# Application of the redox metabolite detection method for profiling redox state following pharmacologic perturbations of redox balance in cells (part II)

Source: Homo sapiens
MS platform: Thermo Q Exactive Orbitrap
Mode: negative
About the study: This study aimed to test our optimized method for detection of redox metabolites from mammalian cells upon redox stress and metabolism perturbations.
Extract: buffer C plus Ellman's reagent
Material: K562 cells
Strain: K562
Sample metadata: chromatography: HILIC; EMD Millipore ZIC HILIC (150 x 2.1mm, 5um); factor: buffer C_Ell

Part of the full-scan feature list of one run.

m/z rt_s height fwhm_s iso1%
179.063 653 2.3e5 15 -
423.162 653 2.1e5 13 -
321.064 653 1.7e5 9 7
312.978 653 1.7e5 6 -
342.523 653 1.6e5 6 -
314.993 653 1.5e5 13 -
351.058 653 1.4e5 8 -
345.023 653 1.4e5 12 -
837.873 653 1.3e5 9 -
370.979 653 1.1e5 12 -
385.063 653 1.1e5 13 -
155.000 653 9.9e4 9 -
235.171 653 9.8e4 62 -
297.153 653 9.4e4 23 -
395.131 653 8.9e4 6 -
102.056 653 6.4e4 13 -
395.028 653 6.2e4 13 -
459.032 653 6.2e4 9 -
179.031 653 5.9e4 9 -
313.997 653 5.9e4 9 -
350.042 653 5.6e4 9 -
421.040 653 5.4e4 6 -
387.011 654 8.5e5 10 12
395.065 654 2.7e5 10 19
312.464 654 2.6e5 10 40
421.227 654 2.3e5 17 -
285.997 654 1.4e5 13 -
353.508 654 1.2e5 7 -
275.041 654 7.3e4 9 -
723.915 655 5.4e5 17 21
96.960 655 3.3e5 19 -
170.997 655 2.6e5 17 -
708.026 655 2.6e5 11 -
236.903 655 2.0e5 13 -
235.014 655 1.6e5 11 -
270.986 655 1.5e5 11 -
394.068 655 1.1e5 8 -
135.023 655 1.0e5 15 -
437.178 655 9.2e4 19 -
200.986 655 8.9e4 11 -
264.952 655 7.7e4 11 -
321.047 655 7.4e4 10 -
549.063 655 7.3e4 9 -
118.999 655 7.2e4 13 -
417.008 655 7.2e4 10 -
674.929 655 7.1e4 11 67
361.453 655 6.7e4 6 -
362.993 655 6.4e4 6 -
626.443 655 6.0e4 9 -
634.431 655 5.6e4 4 -
245.039 655 5.5e4 6 -
494.976 655 5.4e4 4 -
261.008 657 8.9e5 10 11
603.966 657 5.0e5 12 10
535.037 657 4.7e5 12 19
264.474 657 4.3e5 15 -
173.009 657 4.0e5 30 -
641.915 657 2.6e5 16 9
626.938 657 2.3e5 14 53
80.965 657 2.3e5 24 -
203.068 657 2.0e5 15 -
517.474 657 2.0e5 13 24
739.893 657 1.8e5 15 -
367.052 657 1.8e5 9 -
497.056 657 1.5e5 12 18
467.046 657 1.3e5 15 -
306.986 657 1.2e5 25 -
576.951 657 1.1e5 12 40
565.962 657 1.0e5 11 -
126.499 657 8.5e4 13 -
129.056 657 8.0e4 100 -
312.172 657 7.6e4 15 -
185.155 657 7.1e4 102 -
264.976 657 6.7e4 13 -
74.994 657 5.5e4 17 -
282.252 657 5.5e4 9 -
346.056 658 2.3e5 24 -
91.022 659 9.1e5 15 -
134.047 659 7.0e5 19 -
90.971 659 4.2e5 28 -
545.969 659 3.0e5 15 19
392.904 659 2.6e5 15 17
112.988 659 2.1e5 19 -
226.996 659 1.9e5 12 -
152.927 659 1.2e5 19 -
745.902 659 1.0e5 17 -
647.919 659 9.9e4 13 -
469.030 659 9.1e4 10 -
119.035 659 8.9e4 19 -
365.037 659 7.8e4 11 -
584.940 659 7.4e4 9 -
437.035 659 6.6e4 15 -
98.967 659 6.6e4 9 -
324.974 659 6.2e4 6 -
633.929 659 6.2e4 11 -
558.913 659 6.1e4 13 -
383.047 659 6.0e4 13 -
516.973 660 5.6e5 12 33
543.935 660 4.0e5 14 15
506.027 660 3.3e5 14 -
561.948 660 2.2e5 12 12
629.252 660 1.2e5 9 -
519.191 660 1.2e5 17 -
273.025 660 9.6e4 20 -
549.939 660 8.4e4 16 -
285.050 660 7.6e4 14 -
182.997 661 1.8e5 17 20
565.095 661 1.2e5 15 -
524.963 661 1.2e5 11 42
271.464 661 1.1e5 16 -
573.951 661 9.4e4 11 -
154.015 661 8.1e4 15 -
559.909 661 6.4e4 11 -
155.108 661 6.3e4 22 -
143.072 661 6.0e4 13 -
152.035 661 5.9e4 11 -
566.463 661 5.6e4 8 -
143.108 663 6.4e5 63 -
135.035 663 2.5e5 17 -
135.037 663 2.2e5 13 -
252.491 663 1.2e5 16 -
547.222 663 7.5e4 14 13
456.993 665 1.7e5 14 -
135.024 666 3.0e5 11 -
536.960 666 2.1e5 11 27
546.503 666 1.4e5 11 47
272.000 666 1.3e5 14 -
533.207 666 1.2e5 16 -
197.977 666 1.0e5 13 -
135.012 666 7.4e4 17 -
415.037 667 3.9e5 16 14
323.029 667 6.1e4 13 -
438.983 668 4.0e5 13 21
152.986 668 3.3e5 11 -
304.982 668 2.0e5 24 -
282.522 668 1.8e5 13 32
155.000 668 1.1e5 11 -
735.990 668 1.0e5 11 -
163.062 668 9.4e4 102 -
111.020 668 8.4e4 17 -
207.025 668 7.4e4 11 -
95.980 668 6.9e4 96 -
565.013 668 6.8e4 7 -
453.021 668 6.7e4 11 -
211.002 668 5.9e4 11 -
341.109 668 5.8e4 10 -
294.180 668 5.6e4 7 -
685.011 669 2.4e5 13 -
289.116 670 5.5e5 10 10
308.979 670 2.1e5 13 -
587.032 670 1.9e5 14 23
328.938 670 1.4e5 22 -
309.507 670 1.2e5 11 -
157.012 670 9.5e4 17 -
332.063 670 9.3e4 14 -
782.990 670 8.8e4 11 -
387.093 670 8.2e4 9 -
277.145 670 5.5e4 7 -
437.019 671 6.8e4 11 -
91.022 672 9.4e5 13 -
189.052 672 4.4e5 15 -
742.072 672 3.2e5 15 26
228.997 672 2.6e5 15 -
536.069 672 2.4e5 12 14
686.014 672 6.4e4 13 18
145.051 672 6.0e4 74 -
326.974 673 2.1e5 20 -
527.066 673 1.4e5 14 -
362.052 673 1.3e5 10 18
425.039 674 2.2e5 55 13
178.051 674 1.6e5 13 -
417.022 674 1.1e5 13 -
391.033 674 9.2e4 49 -
424.042 674 8.0e4 16 -
187.098 674 5.9e4 46 -
440.999 674 5.9e4 25 -
175.036 677 4.4e5 9 -
426.956 677 3.0e5 37 19
80.965 677 2.6e5 35 -
152.989 677 2.6e5 24 -
349.055 677 2.3e5 22 -
135.971 677 2.1e5 137 -
476.959 677 1.8e5 13 5
368.009 677 7.1e4 13 -
171.066 677 6.2e4 87 -
174.041 677 6.0e4 96 -
579.075 678 5.9e4 9 -
357.000 679 1.0e6 12 8
401.061 679 8.4e5 10 14
467.045 679 6.2e5 11 16
132.030 679 4.8e5 13 -
378.982 679 2.3e5 13 -
523.058 679 1.7e5 13 13
197.995 679 1.1e5 28 -
766.024 679 9.3e4 13 -
574.938 679 6.3e4 13 -
92.022 679 5.8e4 94 -
152.035 679 5.6e4 81 -
451.050 679 5.5e4 9 -
563.115 680 2.9e5 9 24
264.161 680 1.0e5 85 -
685.115 680 9.4e4 10 24
447.064 680 7.8e4 13 39
459.066 680 6.9e4 9 -
254.991 681 7.6e5 12 7
445.016 681 4.9e5 10 13
519.053 681 4.3e5 9 19
154.975 681 4.2e5 11 -
362.998 681 4.0e5 10 12
373.101 681 2.8e5 13 11
155.001 681 1.4e5 20 -
295.886 681 1.3e5 49 -
199.001 681 1.1e5 11 -
788.005 681 9.1e4 11 -
489.027 681 7.8e4 13 -
239.140 681 7.2e4 11 -
325.066 681 6.4e4 12 -
88.040 681 5.8e4 54 -
545.040 681 5.7e4 15 -
511.106 681 5.7e4 11 -
103.999 681 5.4e4 68 -
142.999 681 5.4e4 33 -
416.954 682 6.5e4 15 -
489.077 683 5.8e5 9 14
400.994 683 2.4e5 12 10
122.033 683 8.9e4 85 -
372.004 684 1.9e5 15 20
340.969 684 1.1e5 10 -
399.998 684 8.1e4 11 -
370.979 685 6.5e5 12 10
241.012 685 6.3e5 11 8
275.089 685 3.0e5 9 -
368.060 685 1.4e5 10 -
338.989 685 1.0e5 19 -
201.136 685 8.6e4 20 -
282.953 685 8.6e4 16 -
427.006 685 7.2e4 10 -
135.045 685 6.8e4 63 -
220.064 685 5.8e4 12 -
282.963 686 1.7e5 16 -
557.998 686 7.1e4 11 26
152.989 687 2.9e5 9 -
371.539 687 2.0e5 15 33
353.009 687 1.9e5 16 16
197.977 687 1.4e5 22 -
361.019 687 1.2e5 17 23
263.945 687 1.1e5 16 -
206.968 687 8.7e4 24 -
254.914 687 8.7e4 44 -
424.951 687 5.6e4 17 -
148.033 687 5.4e4 37 -
580.959 689 5.4e4 15 40
440.133 690 3.3e5 14 20
402.012 690 2.6e5 21 -
744.088 690 2.4e5 17 20
275.018 690 1.5e5 12 -
395.024 690 1.4e5 26 20
304.945 690 1.3e5 17 -
402.922 690 1.1e5 16 -
124.040 690 7.7e4 39 -
143.072 690 6.2e4 81 -
289.068 691 7.6e4 9 -
219.563 692 2.4e5 13 -
241.060 692 1.7e5 24 -
446.933 692 5.8e4 16 -
72.993 692 5.6e4 28 -
262.952 693 9.4e4 18 -
348.956 694 7.3e4 20 -
206.031 694 6.8e4 13 -
230.997 694 5.7e4 11 -
147.030 696 6.5e5 37 -
314.906 696 3.4e5 25 -
149.009 696 3.1e5 13 -
643.120 696 2.6e5 13 26
220.900 696 1.2e5 30 -
224.916 696 7.9e4 20 -
308.058 696 6.6e4 32 -
238.911 696 5.6e4 26 -
532.843 696 5.6e4 21 -
190.036 698 8.6e4 15 -
385.063 698 8.2e4 22 -
321.055 698 7.4e4 13 33
146.046 701 2.8e5 13 -
336.888 701 1.8e5 22 -
197.977 701 1.7e5 26 -
434.865 702 9.3e4 22 -
367.053 703 2.4e5 24 -
338.067 703 1.3e5 11 -
158.944 703 1.1e5 33 -
122.968 703 6.6e4 33 -
136.962 703 6.4e4 39 -
260.893 703 5.8e4 26 -
294.984 703 5.4e4 28 -
374.998 705 5.9e5 10 8
199.970 705 4.4e5 13 -
352.969 705 1.8e5 10 -
465.983 705 1.8e5 16 -
380.544 705 8.9e4 13 -
156.943 705 6.4e4 35 -
334.958 707 5.5e5 8 8
377.014 707 4.1e5 16 9
236.024 707 1.9e5 10 15
205.036 707 1.8e5 20 -
244.953 707 1.6e5 8 -
264.952 707 1.2e5 11 -
148.965 707 1.1e5 11 -
306.067 707 1.0e5 12 41
188.957 707 6.5e4 9 -
192.920 707 6.1e4 31 -
384.912 707 5.6e4 11 -
359.003 708 3.6e5 11 -
562.949 708 2.1e5 10 16
91.022 709 9.3e5 26 -
452.083 709 2.6e5 11 21
343.008 709 2.3e5 10 13
80.965 709 2.1e5 11 -
709.125 709 1.3e5 15 -
286.934 709 1.0e5 10 -
313.005 709 1.0e5 19 -
219.969 709 1.0e5 24 -
667.067 709 9.1e4 11 27
279.036 709 8.8e4 10 -
409.100 709 8.5e4 14 22
829.085 709 6.1e4 11 -
633.130 710 4.5e5 13 24
731.108 711 1.7e5 13 22
753.092 711 8.6e4 13 -
617.155 711 7.6e4 14 18
275.089 713 1.4e5 12 -
588.077 714 4.3e5 12 20
179.020 714 2.2e5 20 -
655.112 714 9.0e4 12 -
100.988 714 8.4e4 26 -
177.029 714 8.1e4 24 -
225.538 714 7.8e4 12 -
293.534 714 6.6e4 16 -
262.076 714 5.8e4 14 -
265.020 715 2.2e5 10 -
186.965 716 1.4e5 11 -
208.947 716 9.8e4 9 -
110.970 716 8.7e4 9 -
281.015 716 6.7e4 8 -
273.002 717 9.4e4 11 -
261.073 718 6.4e5 11 -
197.978 718 1.6e5 15 -
89.991 718 9.7e4 9 -
624.902 718 8.4e4 4 -
395.024 718 8.2e4 10 -
338.005 718 6.3e4 25 -
229.047 719 1.4e5 11 19
297.000 719 6.3e4 9 -
282.953 720 6.2e5 7 -
264.943 720 4.7e5 8 -
247.057 720 4.1e5 10 11
176.927 720 9.9e4 9 -
370.970 720 8.3e4 6 -
151.040 720 7.9e4 72 -
618.888 720 7.6e4 6 -
372.986 721 6.3e5 10 6
520.908 721 2.9e5 13 11
624.895 721 1.1e5 8 21
526.911 721 9.7e4 10 19
501.935 721 8.8e4 8 -
272.992 722 4.1e5 9 7
306.998 722 3.0e5 8 -
194.937 722 2.9e5 15 -
304.982 722 2.2e5 8 -
493.947 722 2.0e5 9 43
111.020 722 1.4e5 24 -
112.988 722 1.3e5 24 -
482.990 722 1.2e5 8 -
204.999 722 1.2e5 13 -
496.989 722 1.1e5 14 -
359.990 722 9.4e4 15 -
158.925 722 8.1e4 24 -
131.035 722 7.2e4 104 -
195.051 722 7.2e4 41 -
640.865 722 6.7e4 9 -
483.008 722 5.8e4 9 -
604.903 722 5.8e4 6 -
302.967 722 5.6e4 9 -
254.904 722 5.4e4 5 -
472.978 724 5.8e4 15 -
442.018 725 3.9e5 18 -
323.029 725 3.3e5 16 13
966.937 725 2.4e5 11 24
988.915 725 1.5e5 15 -
392.904 725 1.5e5 16 24
252.960 725 1.4e5 17 -
174.938 725 1.1e5 20 -
205.160 725 8.2e4 102 -
200.994 725 6.7e4 11 -
288.918 725 6.6e4 83 -
602.912 726 5.6e5 14 -
492.933 726 2.0e5 14 -
522.942 726 5.8e4 17 -
290.968 727 4.8e5 13 -
115.077 727 3.5e5 131 -
618.878 727 2.1e5 12 17
268.997 727 2.1e5 13 8
